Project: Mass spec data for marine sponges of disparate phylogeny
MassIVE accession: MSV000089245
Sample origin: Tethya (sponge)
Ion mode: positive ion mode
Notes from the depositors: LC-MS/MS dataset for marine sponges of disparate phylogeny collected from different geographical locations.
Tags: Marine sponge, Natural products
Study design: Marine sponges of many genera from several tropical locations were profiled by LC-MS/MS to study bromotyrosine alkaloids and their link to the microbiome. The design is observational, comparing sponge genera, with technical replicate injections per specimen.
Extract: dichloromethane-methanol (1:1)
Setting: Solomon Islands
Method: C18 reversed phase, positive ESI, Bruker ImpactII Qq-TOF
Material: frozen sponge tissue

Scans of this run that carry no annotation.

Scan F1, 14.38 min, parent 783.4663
# Product m/z  INTENSITY
184.073  516
358.309  94
389.229  53
397.310  56
413.303  47
477.335  50
585.376  71
679.456  400
680.456  185
681.462  48
703.458  65
721.466  275
722.469  145
780.590  61
781.595  46
783.467  999

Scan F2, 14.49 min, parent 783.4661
# Product m/z  INTENSITY
137.132  38
184.073  999
185.077  51
387.251  130
388.254  37
389.231  48
585.378  67
661.444  58
679.457  387
680.459  159
681.464  39
703.457  44
721.467  297
722.470  109
780.591  87
781.515  50
781.596  56
783.468  934

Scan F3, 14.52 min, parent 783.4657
# Product m/z  INTENSITY
124.999  39
184.073  999
185.076  73
383.220  43
387.250  181
389.229  65
585.375  73
661.446  50
679.454  362
680.459  171
681.460  40
703.457  45
721.465  325
722.468  141
780.590  60
781.510  49
781.594  56
783.465  965

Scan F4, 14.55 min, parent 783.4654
# Product m/z  INTENSITY
137.132  55
184.072  999
185.076  61
383.219  36
387.250  120
388.253  32
389.229  51
585.375  51
661.442  45
679.454  332
680.458  154
681.461  36
721.464  240
722.468  111
723.474  32
780.591  59
781.592  54
783.465  833

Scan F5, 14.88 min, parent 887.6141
# Product m/z  INTENSITY
95.086  48
109.101  31
123.117  42
137.132  184
308.185  32
320.185  33
398.305  58
426.300  51
444.310  999
445.313  295
446.316  47

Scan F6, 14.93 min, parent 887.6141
# Product m/z  INTENSITY
95.085  53
109.101  35
123.116  42
137.132  188
290.174  30
308.185  33
320.185  32
398.305  58
426.300  52
444.310  999
445.313  306
446.316  49

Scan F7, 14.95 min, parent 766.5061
# Product m/z  INTENSITY
95.085  75
137.131  200
166.122  76
184.084  652
185.088  74
234.185  51
402.253  73
508.369  98
509.372  49
606.444  77
621.451  89
766.504  999

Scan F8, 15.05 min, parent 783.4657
# Product m/z  INTENSITY
184.072  724
185.076  42
364.284  86
383.217  41
389.229  61
399.326  54
585.375  78
661.443  56
679.454  395
680.457  176
681.460  41
703.455  55
721.464  309
722.468  149
723.470  37
780.589  96
781.592  67
783.464  999

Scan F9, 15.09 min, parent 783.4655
# Product m/z  INTENSITY
184.072  897
185.076  49
364.284  191
365.287  49
389.229  52
396.310  49
399.325  48
585.377  65
661.443  48
679.454  389
680.457  182
681.457  46
703.455  46
721.464  293
722.469  132
780.588  113
781.591  94
783.465  999

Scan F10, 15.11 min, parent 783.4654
# Product m/z  INTENSITY
184.073  999
185.076  88
361.236  44
364.284  221
365.288  54
389.231  49
396.310  60
399.326  64
585.377  66
661.444  53
679.455  331
680.458  140
703.455  43
721.465  259
722.468  127
780.590  124
781.592  116
783.465  917

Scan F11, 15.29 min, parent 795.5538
# Product m/z  INTENSITY
184.073  311
409.271  999
410.275  250
411.279  45
426.299  63

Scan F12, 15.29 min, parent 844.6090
# Product m/z  INTENSITY
137.132  37
154.049  285
180.065  56
191.179  140
222.112  45
234.112  66
256.169  43
290.175  59
302.175  86
380.295  41
426.300  999
427.303  298
428.307  39
458.327  244
459.330  77

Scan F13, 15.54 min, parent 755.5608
# Product m/z  INTENSITY
109.101  33
137.132  42
163.148  34
177.091  61
177.163  45
191.106  79
191.179  97
217.195  44
219.138  35
231.137  32
231.210  103
245.153  69
351.268  202
352.271  46
369.278  999
370.282  268
371.285  37
387.289  55

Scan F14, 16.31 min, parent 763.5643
# Product m/z  INTENSITY
184.073  245
393.275  999
394.279  272
395.284  32

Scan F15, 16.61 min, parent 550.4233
# Product m/z  INTENSITY
156.041  33
376.394  47
378.408  36
548.408  150
550.423  999

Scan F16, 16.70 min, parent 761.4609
# Product m/z  INTENSITY
86.097  27
125.000  38
168.078  80
169.085  48
184.073  869
185.076  48
389.320  29
717.470  37
740.480  42
757.503  39
758.571  57
759.513  34
759.580  29
761.460  999

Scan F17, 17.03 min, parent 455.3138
# Product m/z  INTENSITY
95.085  103
121.064  52
133.101  63
137.131  55
184.073  54
455.312  999

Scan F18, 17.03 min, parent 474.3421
# Product m/z  INTENSITY
81.070  80
89.042  86
95.086  150
107.085  121
109.101  84
121.100  101
137.132  114
177.163  144
202.088  61
472.340  54
474.340  999

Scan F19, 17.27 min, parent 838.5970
# Product m/z  INTENSITY
86.097  36
124.999  41
184.073  999
185.076  99
820.584  57
838.594  384

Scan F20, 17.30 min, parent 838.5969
# Product m/z  INTENSITY
184.073  999
185.076  67
820.583  34
838.594  226

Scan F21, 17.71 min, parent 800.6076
# Product m/z  INTENSITY
86.097  35
104.107  245
125.000  40
132.102  94
184.073  999
185.076  227
186.077  110
796.611  144
797.614  100
798.619  42
800.604  259

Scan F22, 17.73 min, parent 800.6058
# Product m/z  INTENSITY
86.096  36
104.107  378
125.000  31
132.102  91
184.073  999
185.076  219
186.078  110
796.612  171
797.615  104
798.613  48
800.604  434

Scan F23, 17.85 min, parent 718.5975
# Product m/z  INTENSITY
85.029  178
86.097  34
95.086  42
109.102  33
125.000  31
157.049  79
184.073  999
185.076  61
281.174  41
716.558  183
718.597  416

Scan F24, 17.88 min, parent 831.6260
# Product m/z  INTENSITY
137.132  36
184.073  999
675.501  53
831.626  56

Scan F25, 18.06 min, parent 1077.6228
# Product m/z  INTENSITY
527.314  32
528.318  27
529.315  9
1056.643  12
1057.642  5
1077.620  999

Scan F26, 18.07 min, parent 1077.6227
# Product m/z  INTENSITY
527.314  34
528.318  31
529.317  9
1056.640  10
1057.645  6
1077.620  999

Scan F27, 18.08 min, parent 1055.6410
# Product m/z  INTENSITY
527.314  999
528.317  305
529.316  76
1055.638  185

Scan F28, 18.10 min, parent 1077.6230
# Product m/z  INTENSITY
527.315  35
528.316  30
1077.620  999

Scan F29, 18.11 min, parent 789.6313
# Product m/z  INTENSITY
125.000  33
184.073  999
185.076  44
789.628  194

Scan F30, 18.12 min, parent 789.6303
# Product m/z  INTENSITY
184.073  999
185.076  40
789.629  325

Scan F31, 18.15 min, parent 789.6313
# Product m/z  INTENSITY
125.000  31
184.073  999
185.076  39
789.629  523

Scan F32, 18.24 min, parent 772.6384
# Product m/z  INTENSITY
125.000  43
184.073  999
185.076  86
769.593  41
770.580  37
772.638  610

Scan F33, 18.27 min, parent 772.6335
# Product m/z  INTENSITY
124.999  39
184.073  999
185.075  75
769.598  48
772.633  208

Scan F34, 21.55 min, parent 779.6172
# Product m/z  INTENSITY
184.073  999
236.149  94
500.396  170
501.399  61
514.410  129
776.561  38
777.558  64
779.618  552

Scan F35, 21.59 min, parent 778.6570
# Product m/z  INTENSITY
86.097  35
168.079  36
184.073  999
185.076  51
236.149  43
500.395  85
514.411  71
776.564  32
778.657  190

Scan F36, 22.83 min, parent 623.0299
# Product m/z  INTENSITY
331.953  219
351.958  184
393.970  434
413.977  215
415.972  175
455.988  274
475.994  360
477.989  449
540.007  960
558.016  379
623.032  999

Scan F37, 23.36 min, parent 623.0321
# Product m/z  INTENSITY
331.953  209
393.970  310
413.977  149
415.971  210
455.987  254
475.992  285
477.989  354
540.007  909
558.016  214
623.032  999

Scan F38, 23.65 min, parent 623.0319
# Product m/z  INTENSITY
331.953  252
393.969  338
413.975  219
455.987  178
475.995  307
477.990  465
540.006  815
558.017  322
623.032  999

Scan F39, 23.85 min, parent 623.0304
# Product m/z  INTENSITY
331.953  188
393.971  406
413.978  226
415.972  183
455.988  224
475.993  398
477.989  522
540.007  925
558.017  402
623.032  999
